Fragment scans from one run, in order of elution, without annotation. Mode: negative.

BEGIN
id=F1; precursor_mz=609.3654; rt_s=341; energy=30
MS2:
565.3048 9.5
565.3473 100.0
591.3126 3.2
609.3679 21.4
END

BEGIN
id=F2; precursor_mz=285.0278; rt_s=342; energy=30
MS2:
80.9656 69.5
81.0336 6.3
125.0282 7.8
152.9878 34.7
164.9901 72.1
225.0093 100.0
END

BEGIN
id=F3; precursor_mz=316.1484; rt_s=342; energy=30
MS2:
88.0440 63.7
217.0082 100.0
281.1155 56.9
END

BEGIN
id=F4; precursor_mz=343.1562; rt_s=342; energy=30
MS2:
110.0273 62.4
114.0548 47.6
171.0711 19.4
201.0212 21.1
251.0237 47.1
283.1036 100.0
283.2488 75.0
END

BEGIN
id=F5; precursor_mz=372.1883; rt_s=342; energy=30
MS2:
73.0390 9.1
109.0382 3.7
145.0925 21.5
187.1062 100.0
258.1483 22.9
271.1714 11.7
271.1876 11.7
328.1975 12.9
372.1924 58.5
END

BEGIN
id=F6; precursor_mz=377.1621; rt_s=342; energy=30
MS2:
74.0288 100.0
END

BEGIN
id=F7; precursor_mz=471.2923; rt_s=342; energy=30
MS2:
61.9867 100.0
END

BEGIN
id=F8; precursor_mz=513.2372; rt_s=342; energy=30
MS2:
461.7344 100.0
END

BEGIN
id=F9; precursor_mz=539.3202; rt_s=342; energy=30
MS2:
539.3123 100.0
END

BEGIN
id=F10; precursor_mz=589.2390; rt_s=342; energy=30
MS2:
315.1434 24.4
443.2731 72.3
589.2452 100.0
END

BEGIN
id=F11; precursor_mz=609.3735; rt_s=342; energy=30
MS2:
565.3496 100.0
END

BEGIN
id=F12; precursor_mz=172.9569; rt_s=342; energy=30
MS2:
76.9723 5.0
136.9373 100.0
154.9475 11.7
END

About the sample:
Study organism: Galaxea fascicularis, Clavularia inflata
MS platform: ABI Sciex 6600 TripleTOF
Time: 72 h
Method: HILIC, negative mode
Treatment: heat stress (33 °C)
Material: whole coral holobiont
Run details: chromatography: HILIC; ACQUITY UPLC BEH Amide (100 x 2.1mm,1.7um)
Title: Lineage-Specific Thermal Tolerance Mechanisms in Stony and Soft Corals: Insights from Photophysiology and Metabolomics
